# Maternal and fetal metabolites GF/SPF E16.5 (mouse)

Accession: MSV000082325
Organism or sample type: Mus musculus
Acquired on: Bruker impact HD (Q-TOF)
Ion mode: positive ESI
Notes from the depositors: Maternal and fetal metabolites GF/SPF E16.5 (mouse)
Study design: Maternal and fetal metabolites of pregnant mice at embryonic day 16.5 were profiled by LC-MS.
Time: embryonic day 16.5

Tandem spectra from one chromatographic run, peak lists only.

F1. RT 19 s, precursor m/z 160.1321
m/z	intensidade (%)
98.0845	1
98.8801	1
98.9740	12
100.9775	1
101.0593	7
103.0428	1
116.0676	1
116.9854	2
119.0146	1
125.0211	1
127.8884	1
129.0679	1
132.9538	2
160.1313	100

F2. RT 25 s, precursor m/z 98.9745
m/z	intensidade (%)
97.9658	5
98.9383	4
98.9746	100
99.0415	4

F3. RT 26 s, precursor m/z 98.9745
m/z	intensidade (%)
98.9743	100

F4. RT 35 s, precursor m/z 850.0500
m/z	intensidade (%)
222.9787	6
232.9220	7
245.8333	6
319.9288	6
320.9115	5
342.8954	6
653.9704	5
675.9769	6
676.9872	5
788.9622	9
807.9965	100
809.0073	13
847.0836	6
850.0576	51

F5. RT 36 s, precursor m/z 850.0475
m/z	intensidade (%)
123.0573	7
245.9297	8
411.9476	8
510.6237	7
563.9565	7
580.9785	8
675.9891	22
694.0038	7
755.3412	7
806.4658	14
807.8203	13
807.9996	100
809.0094	40
850.0483	86

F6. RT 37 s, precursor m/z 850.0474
m/z	intensidade (%)
231.0904	6
328.9592	7
420.1375	6
431.9465	5
543.9569	6
576.4588	7
583.9617	6
675.9729	16
807.9400	7
808.0027	100
808.9958	6
809.0376	5
809.9994	6
850.0422	45

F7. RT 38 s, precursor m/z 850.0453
m/z	intensidade (%)
253.0400	6
319.9408	7
546.4437	8
547.7114	6
563.9664	12
635.9711	6
649.8027	6
655.9771	11
695.9871	9
729.4135	6
807.9999	100
808.9984	15
809.9997	8
850.0486	67

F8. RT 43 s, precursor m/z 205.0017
m/z	intensidade (%)
98.9734	90
102.9699	20
116.9843	20
118.9433	16
131.9618	11
134.9944	17
158.9742	27
158.9946	41
162.9975	15
176.9850	23
177.0061	100
181.0008	26
181.0258	15
195.0172	52

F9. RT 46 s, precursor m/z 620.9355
m/z	intensidade (%)
97.0319	34
125.9921	32
136.0592	100
246.9277	48
302.8163	25
348.8541	28
392.9054	25
423.9888	32
446.8759	25
542.9025	56
560.9084	94
570.8226	27
578.9169	44
620.9380	77

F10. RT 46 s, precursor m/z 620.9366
m/z	intensidade (%)
113.0467	15
136.0600	100
156.1272	14
222.8377	12
310.8472	11
331.9485	15
351.9579	11
374.0413	11
446.9594	12
466.8673	11
501.7615	11
516.8451	11
560.9151	38
620.9286	35

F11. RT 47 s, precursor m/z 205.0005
m/z	intensidade (%)
98.9733	100
99.9774	9
116.9811	12
133.9582	8
144.9846	11
150.9538	8
158.9749	19
158.9966	46
163.0103	15
176.0218	8
177.0068	47
178.9860	10
183.0188	7
195.0172	32

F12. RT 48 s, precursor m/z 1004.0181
m/z	intensidade (%)
83.0203	10
83.0566	10
450.9149	12
616.7041	12
631.9337	9
680.2448	10
709.7282	11
721.7067	10
726.6310	10
864.7908	11
922.9130	10
943.8192	11
943.9904	100
945.0081	45
